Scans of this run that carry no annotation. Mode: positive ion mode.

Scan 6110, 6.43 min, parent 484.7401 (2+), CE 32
Peak m/z	norm. int.
70.0656	8
84.0444	39
84.0804	8
86.0964	21
87.0549	7
88.0386	5
91.0540	8
110.0715	100
112.0876	5
114.6305	6
120.0800	6
125.6976	5
129.1019	7
133.0608	34
136.0756	24
156.0772	12
167.0909	8
195.0883	9
201.1260	7
225.0984	19
227.0642	8
253.0917	6
254.0970	6
267.1059	5
285.1196	60
320.1742	8
338.1811	11
372.1496	19
400.2923	5
467.2207	12
476.2281	8
527.2891	8
545.2880	11
652.3488	8
836.4152	7

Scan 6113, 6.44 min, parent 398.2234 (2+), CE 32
Peak m/z	norm. int.
70.0653	100
72.0804	11
74.9158	10
86.0964	13
110.0714	23
178.7533	11
181.1148	25
195.1129	36
213.1225	41
229.6460	11
243.6389	73
244.1403	23
265.1558	20
292.1656	41
310.1720	13
389.2161	42
390.2285	12

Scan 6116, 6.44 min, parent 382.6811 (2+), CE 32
Peak m/z	norm. int.
67.6884	12
67.8237	12
72.0805	20
84.0441	19
84.0806	15
86.0964	22
110.0714	100
112.0382	14
129.6412	14
136.0761	19
155.0831	20
213.0978	19
215.8234	22
302.8146	16
372.5709	14
460.2368	12
619.0689	14

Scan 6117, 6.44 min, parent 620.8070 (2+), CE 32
Peak m/z	norm. int.
86.0963	2
87.0555	3
93.0446	3
102.0550	2
110.0714	82
111.0753	2
112.0870	3
130.0659	5
138.0661	3
143.0819	3
159.0920	10
171.0771	3
188.1036	4
195.0885	5
213.0983	40
214.1018	3
216.0991	6
237.1354	2
269.1249	3
312.1627	3
569.2891	4
583.2911	9
583.7911	4
611.7993	4
612.2934	8
612.7877	3
620.8081	100
630.2859	4
743.3708	3
901.4423	4
929.4535	7
930.4396	2
1000.5261	9
1001.5186	3
1028.5194	15
1029.5226	6

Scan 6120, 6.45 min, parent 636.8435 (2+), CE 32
Peak m/z	norm. int.
101.0713	26
102.0552	38
110.0716	62
129.1025	100
130.0498	38
131.1181	81
136.0758	30
138.0541	20
147.0766	52
203.1022	19
208.1000	20
209.0937	19
213.0871	21
225.1253	42
226.1189	51
231.0971	38
241.0815	31
242.1498	93
243.1434	36
259.0920	33
275.1745	34
297.1559	16
342.1264	19
360.1387	28
372.1860	17
389.2139	24
460.2567	59
471.1688	32
559.3228	24
584.2582	20
588.3083	19
619.3295	16
627.8339	37
628.3306	35
1031.5405	66
1032.5469	29

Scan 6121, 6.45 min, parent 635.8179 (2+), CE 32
Peak m/z	norm. int.
101.0713	34
102.0550	72
110.0716	99
126.0557	17
129.1025	82
130.0499	44
136.0759	44
138.0546	50
147.0767	41
168.0655	15
182.0820	14
186.0797	14
195.0775	21
201.1240	24
204.0869	15
213.0880	24
226.1189	36
241.0824	57
243.1443	20
257.1253	19
258.1111	15
259.0922	62
314.1795	15
324.1192	23
342.1297	39
403.2313	21
442.2419	16
460.2719	19
471.1718	100
517.2704	26
571.2855	19
584.2576	62
588.3104	74
683.3250	24
687.3823	45
688.3660	15

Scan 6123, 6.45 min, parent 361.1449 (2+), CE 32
Peak m/z	norm. int.
86.0964	21
88.0396	2
110.0714	38
111.0740	2
141.1028	2
156.0773	7
189.5770	3
194.0256	2
198.5805	2
201.1243	6
247.0899	7
280.6303	5
294.6237	2
295.1190	1
302.1028	2
302.7977	2
303.6317	35
304.1349	8
308.6226	4
310.1105	3
328.1211	2
331.6257	2
338.1454	6
352.1397	3
352.6332	5
356.1186	2
361.1447	100
371.1398	2
388.1615	3
389.1637	3
447.1657	2
449.1837	5
469.2076	2
493.1687	5
584.2209	6
585.2463	2

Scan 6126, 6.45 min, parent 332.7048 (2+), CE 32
Peak m/z	norm. int.
69.0704	7
70.0660	7
72.0811	21
74.0603	9
81.0696	7
86.0965	30
88.0394	7
110.0714	79
112.1129	8
115.0505	18
147.0775	9
155.1176	28
156.0769	100
156.1036	8
156.5937	10
175.1192	16
183.1131	61
201.1250	16
211.1089	14
213.0952	7
254.1520	12
269.1639	9
289.6523	17
301.0903	8
312.1765	11
314.1862	9
314.6932	11
315.1966	29
319.1038	7
323.7014	26
324.2035	11
326.1361	8
332.7061	51
340.1979	18
437.2125	11
455.2249	8

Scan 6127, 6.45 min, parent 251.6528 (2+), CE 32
Peak m/z	norm. int.
70.0651	24
72.0808	31
84.9612	8
86.0964	35
88.0389	26
112.0868	19
127.0867	28
132.1013	12
142.0859	12
145.5367	8
152.0694	21
169.0981	10
175.1197	24
177.0561	9
187.1081	59
188.9706	50
199.1317	15
206.9799	80
207.9783	14
218.9813	56
219.8960	11
234.1363	19
236.9898	68
239.1501	12
271.1790	10
274.1882	17
288.2025	100
336.1654	13
387.2697	18

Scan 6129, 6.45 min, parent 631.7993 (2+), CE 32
Peak m/z	norm. int.
101.0710	2
102.0554	3
110.0715	27
115.0860	1
120.0811	1
126.0553	1
129.0671	2
129.1022	8
130.0481	2
136.0760	3
147.0771	2
157.9383	1
157.9622	1
159.0907	1
201.1248	2
202.1214	1
203.0984	1
213.0954	6
216.0982	2
235.0807	2
237.1278	1
339.1270	1
367.1255	2
468.1681	1
566.2776	2
580.2883	2
594.2879	2
594.7841	3
595.2971	1
614.2952	2
622.8008	3
623.2897	9
623.7873	8
627.0572	1
631.8005	100
1005.4731	2

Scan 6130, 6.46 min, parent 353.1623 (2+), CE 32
Peak m/z	norm. int.
66.5849	4
70.0654	8
72.0812	20
84.0447	9
84.0813	7
86.0964	42
101.0716	4
110.0715	100
111.0751	10
120.0811	5
129.1023	21
130.0520	9
147.0762	6
156.0771	84
157.0804	5
201.1239	39
229.1180	21
251.1526	5
269.1627	8
284.1389	6
297.7521	4
302.7737	5
317.2061	5
340.2094	5
344.1491	19
353.1602	68
415.1858	10
453.7501	9
462.7560	11
463.2649	5
477.2086	6
683.3375	18

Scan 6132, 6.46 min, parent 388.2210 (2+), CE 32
Peak m/z	norm. int.
70.0656	17
72.0818	5
84.0448	6
84.0807	34
86.0964	5
110.0715	64
120.0809	100
121.0841	7
129.1023	20
130.0871	5
136.0755	18
137.0339	3
147.1140	3
165.0547	6
169.9890	3
182.0818	6
195.0889	5
213.0984	5
235.1185	4
267.0579	5
273.6054	3
315.1980	6
319.1448	7
351.1721	4
388.2218	42
400.1880	5
416.2556	10
456.5786	5
461.8927	4
462.2388	6
462.5758	4
462.9145	5
477.7300	4
482.4156	4
588.0002	4

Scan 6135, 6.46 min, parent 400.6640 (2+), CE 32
Peak m/z	norm. int.
69.0702	6
80.1753	3
84.0797	5
86.0965	100
110.0713	41
154.0161	3
156.0767	3
235.0808	4
237.0678	4
253.0933	12
340.1206	5
368.1171	13
400.6607	6
483.1395	7
632.1622	3
687.2259	10
752.2195	3

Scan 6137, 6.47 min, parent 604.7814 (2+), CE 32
Peak m/z	norm. int.
84.0447	44
84.0804	23
86.0965	60
93.0448	6
101.0706	23
110.0717	100
120.0808	13
129.1023	44
132.1024	7
136.0749	17
141.1003	7
147.0803	6
156.0774	35
173.1283	6
183.1138	6
185.0906	9
187.1457	6
197.1298	8
201.1227	36
280.1216	5
298.1381	9
333.1904	5
335.1691	7
486.2628	6
491.2101	6
559.2552	7
564.2757	8
566.2861	6
599.3037	7
600.5024	8
669.3378	10
701.3193	12
701.6707	9
701.9917	11
739.0413	6
936.3815	6

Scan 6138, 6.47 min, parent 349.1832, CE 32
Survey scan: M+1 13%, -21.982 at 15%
Peak m/z	norm. int.
348.9840	1
349.1832	100
349.3376	1
349.3840	1

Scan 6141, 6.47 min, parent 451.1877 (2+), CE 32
Peak m/z	norm. int.
69.0698	10
70.0651	10
72.0806	4
74.0601	6
84.0806	7
86.0965	100
102.0535	3
110.0712	46
120.0657	12
129.1016	3
130.0653	9
156.0755	5
157.0165	3
159.0915	10
216.0185	4
237.1329	4
253.0945	19
289.1141	4
350.1089	4
368.1221	11
451.1936	11
483.1465	14
534.7617	4
596.2364	4
628.4669	3
669.2282	6
788.2808	10
789.2876	5

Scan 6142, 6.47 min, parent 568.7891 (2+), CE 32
Peak m/z	norm. int.
83.0606	9
84.0444	49
84.0809	29
86.0965	40
101.0708	17
102.0551	14
110.0714	100
112.0876	11
113.0709	16
114.0558	8
120.0814	24
129.0674	8
129.1018	44
130.0505	14
136.0760	21
147.0767	15
152.0714	9
156.0770	64
195.1145	7
201.1241	13
212.1398	58
216.0996	8
226.1199	7
229.1187	13
240.1345	33
477.2433	7
560.2776	10
565.2918	8
576.3065	9
669.3211	9
691.3295	7
760.3727	7
798.3738	18
799.3580	8
897.4414	35
898.4180	8

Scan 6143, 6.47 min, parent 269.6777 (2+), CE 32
Peak m/z	norm. int.
96.9104	15
110.0718	29
156.0768	100
178.5116	14
302.8217	16
413.3149	22
418.3007	18
436.2993	16
447.0223	18
463.3138	75
464.3126	24
481.3313	29

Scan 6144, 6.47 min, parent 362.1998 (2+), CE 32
Peak m/z	norm. int.
60.0448	68
70.0654	57
84.0444	73
86.0966	48
102.0547	26
110.0715	100
130.0498	31
147.0777	32
304.1348	41
344.1882	48
353.1955	34
353.6917	20
362.1974	63
371.1671	22

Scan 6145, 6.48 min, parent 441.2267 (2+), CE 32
Peak m/z	norm. int.
70.0649	16
84.0445	100
84.0813	25
86.0966	75
87.0553	14
101.0716	58
110.0714	89
129.0668	27
129.1031	10
130.0849	12
132.1025	40
136.0757	11
152.0820	69
173.1280	12
181.0587	10
197.1286	15
220.1478	10
242.1501	33
243.1353	49
265.1671	37
293.1608	33
302.6477	18
315.1978	9
324.1506	11
332.1731	17
354.1638	11
358.1637	15
392.2053	11
407.2036	21
432.2260	15
476.2260	19
477.2308	13
485.7289	31
486.2251	12
494.2360	20
622.3079	12

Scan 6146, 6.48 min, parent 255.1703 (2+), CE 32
Peak m/z	norm. int.
55.0549	7
69.0699	6
70.0656	11
72.0812	6
84.0814	5
84.9599	6
112.0869	7
114.1026	11
145.1235	8
159.1214	5
166.1292	11
167.1188	6
168.1264	24
174.1265	10
181.1147	10
188.1244	13
196.9213	5
201.1694	5
209.0500	6
215.1648	47
215.6646	10
223.0638	6
223.1639	9
224.1726	19
225.0430	9
227.0189	7
227.0643	6
228.1572	11
228.6556	5
237.1596	100
237.2127	8
237.6621	31
240.9354	14
241.0385	18
246.1647	48
246.6694	10

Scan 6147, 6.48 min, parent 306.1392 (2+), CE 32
Peak m/z	norm. int.
50.4678	31
84.0819	33
86.0961	37
144.3008	42
168.5177	37
174.8398	38
206.1185	46
216.0493	42
221.8857	38
241.6239	44
253.1222	96
297.6245	100

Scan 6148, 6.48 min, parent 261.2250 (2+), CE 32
Peak m/z	norm. int.
58.0657	17
60.0812	10
81.0816	8
84.0812	25
85.0284	100
86.0320	48
86.0961	9
86.8922	7
99.0801	9
107.8130	7
108.6598	8
112.1123	19
132.1033	11
136.0753	7
141.7409	7
144.1280	7
146.4686	6
176.2789	8
201.1164	9
202.1158	40
202.1585	8
219.0140	9
224.1806	10
246.9074	8
252.2077	19
252.7108	70
253.2137	27
393.3092	19
418.2941	15
463.3166	34

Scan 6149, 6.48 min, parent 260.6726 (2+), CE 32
Peak m/z	norm. int.
58.0655	3
60.0811	10
81.0700	4
84.0810	2
85.0285	100
86.0317	3
99.0802	4
112.1119	4
144.1021	4
183.9127	2
185.9283	2
201.1121	28
202.1162	2
203.9379	2
213.9606	3
227.9383	2
251.7032	5
252.7116	5
463.3124	3

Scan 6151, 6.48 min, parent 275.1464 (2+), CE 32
Peak m/z	norm. int.
50.9214	3
54.2039	3
81.5789	3
116.2584	3
128.0712	9
130.2527	3
242.9333	4
260.9028	9
275.1484	100
302.7860	4
539.5947	3

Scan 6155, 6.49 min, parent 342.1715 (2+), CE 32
Peak m/z	norm. int.
70.0288	2
86.0965	55
87.1002	2
88.0396	6
110.0714	37
138.0920	4
141.1028	7
155.1179	3
156.0468	3
156.0770	95
156.1011	6
157.0794	5
159.0768	6
183.1130	8
184.0968	3
187.0713	3
201.0797	3
201.1236	100
202.1257	7
229.1185	11
251.1503	3
269.1610	11
284.6611	3
324.6535	3
340.1991	6
455.2257	33
456.2265	6

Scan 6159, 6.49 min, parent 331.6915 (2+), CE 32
Peak m/z	norm. int.
55.0546	8
72.0809	100
110.0714	52
156.5935	6
166.0612	13
195.0865	5
201.1289	7
209.1402	7
213.0972	45
217.1211	5
220.1075	11
237.1337	27
238.1380	4
277.1297	7
279.1720	5
297.1844	16
299.6868	9
300.1875	5
304.6776	7
308.6876	32
309.1894	9
312.1695	36
313.1739	6
313.6810	23
314.1848	10
315.1962	34
316.1972	5
322.6887	15
323.1904	7
331.6925	9
333.2074	14
424.2572	16
442.2678	15
527.2856	15
545.2916	19
546.3074	5

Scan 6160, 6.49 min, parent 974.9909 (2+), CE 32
Peak m/z	norm. int.
157.0975	1
187.1441	4
197.1294	3
216.0977	3
225.1246	1
226.1215	1
240.0887	1
258.1078	2
261.1552	3
295.1412	2
308.1594	2
313.1500	2
326.1709	8
332.1944	3
393.2497	2
411.2618	2
421.2438	2
442.1882	2
460.2950	1
675.3818	2
699.3007	1
747.3531	2
755.8697	13
756.3588	7
756.8442	2
812.4306	4
836.3582	2
923.3982	1
965.9789	2
966.4722	4
966.9686	3
974.9807	100
1179.5533	1
1493.6725	2
1510.6899	8
1511.6877	5

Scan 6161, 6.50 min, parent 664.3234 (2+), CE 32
Peak m/z	norm. int.
93.0452	3
110.0715	67
111.0748	2
112.0873	2
115.0508	4
129.1021	5
130.0674	4
157.0616	4
159.0921	8
166.0625	2
195.0879	4
197.1285	2
202.0823	6
213.0983	34
237.1365	2
312.1653	3
326.1719	2
612.8040	3
626.8076	7
627.3038	5
655.3202	3
655.8129	2
657.9811	2
658.3152	2
658.9730	3
664.3239	100
717.3138	3
766.8533	2
775.3514	3
775.8445	5
988.5029	3
1016.4858	7
1087.5571	7
1088.5492	3
1115.5504	10
1116.5267	5

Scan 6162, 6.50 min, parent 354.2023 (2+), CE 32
Peak m/z	norm. int.
79.9778	12
84.0442	41
86.0961	29
94.0921	13
101.0701	17
102.0548	19
110.0717	100
119.7925	12
120.0808	33
129.1019	20
130.0503	25
138.7589	14
143.1167	20
147.0763	32
156.0767	38
195.5043	15
201.1244	28
209.1035	29
331.1936	26
354.1998	56
426.2761	30
444.2880	45
472.2782	22
555.6893	15
601.3323	16
618.3518	70
619.3493	18

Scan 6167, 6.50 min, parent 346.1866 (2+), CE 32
Peak m/z	norm. int.
50.6410	15
84.0441	18
86.0961	30
110.0721	100
163.7795	15
195.0877	29
204.1324	14
301.6342	44
302.8046	17
315.1969	36
337.2008	23
337.6277	18
341.1905	22

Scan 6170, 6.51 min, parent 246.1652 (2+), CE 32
Peak m/z	norm. int.
61.8705	4
70.0654	18
71.0688	4
85.0285	12
86.0970	5
114.0550	9
120.0807	8
121.0851	10
131.0492	8
157.0849	6
165.9017	5
168.9249	11
183.9122	100
185.9281	11
199.9437	37
200.1071	13
201.9241	21
203.9393	13
213.9596	35
217.9546	46
218.1183	4
231.9679	21
237.1617	6
302.7792	8

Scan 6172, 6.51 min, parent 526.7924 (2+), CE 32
Peak m/z	norm. int.
84.0446	27
84.0807	32
86.0965	36
88.0397	10
101.0714	10
102.0553	10
105.0328	6
106.0504	20
110.0714	100
112.0880	8
120.0810	62
121.0856	7
129.1026	52
130.0497	10
136.0761	9
147.0779	14
185.1671	6
188.7782	6
201.1255	14
203.1055	8
222.1275	6
237.5375	5
302.7936	9
452.2233	10
460.2701	6
482.5650	6
502.2248	11
502.5539	7
508.5579	8
514.2299	9
514.5735	8
517.2823	7
520.2342	11
601.3609	18
629.9801	7
663.8302	14

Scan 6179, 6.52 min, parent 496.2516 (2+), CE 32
Peak m/z	norm. int.
70.0656	25
72.0811	41
72.9432	9
74.0600	12
83.2822	9
84.0447	39
84.0811	38
86.0964	67
101.0706	16
110.0713	100
120.0812	12
129.0674	12
129.1023	48
136.0752	43
147.0762	12
147.1143	9
201.1237	24
213.0986	41
217.0836	20
300.2040	10
419.8534	15
478.2338	14
481.8976	37
585.6639	14

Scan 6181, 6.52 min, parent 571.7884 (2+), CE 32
Peak m/z	norm. int.
84.0444	63
84.0808	37
86.0964	35
101.0709	13
102.0550	87
110.0714	41
120.0811	14
129.1023	100
130.0500	37
136.0755	13
140.0703	14
147.0765	37
185.0915	14
195.0770	21
209.0918	17
213.0876	22
226.1184	45
241.0815	53
243.1441	24
259.0921	52
275.1714	33
297.1573	16
324.1188	26
342.1283	35
372.1827	13
389.2145	24
443.2259	20
453.1562	13
460.2514	78
461.2549	11
471.1721	83
472.1754	11
559.3205	45
584.2554	43
672.4056	15
683.3248	15

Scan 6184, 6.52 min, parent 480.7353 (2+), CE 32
Peak m/z	norm. int.
70.0653	6
72.0809	47
84.0446	4
84.0808	7
86.0965	4
110.0717	6
112.0869	4
115.0867	3
141.1019	9
169.0972	4
170.0826	4
187.1078	100
188.1110	6
215.1026	34
237.1593	6
238.1635	8
239.1499	8
241.1319	3
259.0944	3
350.2285	3
351.2391	7
373.6849	5
403.2284	3
416.1785	4
417.2830	4
433.2067	4
434.2976	5
435.2938	57
436.3018	6
462.3079	3
532.2721	34
533.2748	6
647.2982	26
648.3004	5
746.3697	26
747.3674	7

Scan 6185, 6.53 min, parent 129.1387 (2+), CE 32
Peak m/z	norm. int.
55.0546	2
56.0499	3
58.0654	3
68.9977	2
72.0811	5
83.0689	8
83.0856	2
84.0445	58
84.0808	42
95.0096	3
96.9378	5
97.0043	6
112.1123	66
113.0191	21
114.9484	3
115.0147	100
118.9777	2
127.0348	21
129.1389	41
132.9597	3
133.0247	10

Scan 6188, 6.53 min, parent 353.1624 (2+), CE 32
Peak m/z	norm. int.
57.5208	7
86.0962	15
110.0718	73
156.0771	95
201.1242	48
202.1288	7
229.1194	23
269.1607	11
302.7908	14
344.1467	23
353.1639	100
378.1911	9
403.2881	7
415.1839	9
683.3336	21

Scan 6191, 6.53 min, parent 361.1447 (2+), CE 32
Peak m/z	norm. int.
64.5177	5
84.0444	7
86.0965	24
110.0712	56
153.5364	4
156.0768	7
225.0985	6
262.0395	6
302.7838	9
303.6331	52
304.1378	12
338.1444	7
361.1438	100
599.3073	7
692.0597	6

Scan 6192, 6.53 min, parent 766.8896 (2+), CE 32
Peak m/z	norm. int.
110.0714	14
120.0808	14
129.1024	19
130.0511	3
136.0764	4
139.0870	2
141.1024	2
147.0771	3
167.0837	2
185.0944	2
198.1244	2
222.1241	2
225.0967	2
226.1187	2
240.1389	2
253.1179	3
296.1229	2
354.1760	2
566.2463	3
569.3120	2
631.8165	2
640.8345	3
677.0822	2
691.3556	2
700.3680	4
712.3275	2
714.3533	5
718.0256	3
755.3638	2
757.8843	10
758.3719	5
760.3892	3
760.6909	2
766.8843	100
964.4453	2
967.5041	2

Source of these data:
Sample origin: Homo sapiens
MS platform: Thermo Q Exactive HF-X Orbitrap
Study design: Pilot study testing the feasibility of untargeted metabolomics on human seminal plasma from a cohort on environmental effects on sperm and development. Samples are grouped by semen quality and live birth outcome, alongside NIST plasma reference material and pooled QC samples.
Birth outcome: Live birth
Clinical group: low semen quality
Material: seminal plasma
Sample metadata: chromatography: Reversed phase; Acquity UPLC HSS T3 C18 (100 x 2.1mm, 1.8um)
Dataset: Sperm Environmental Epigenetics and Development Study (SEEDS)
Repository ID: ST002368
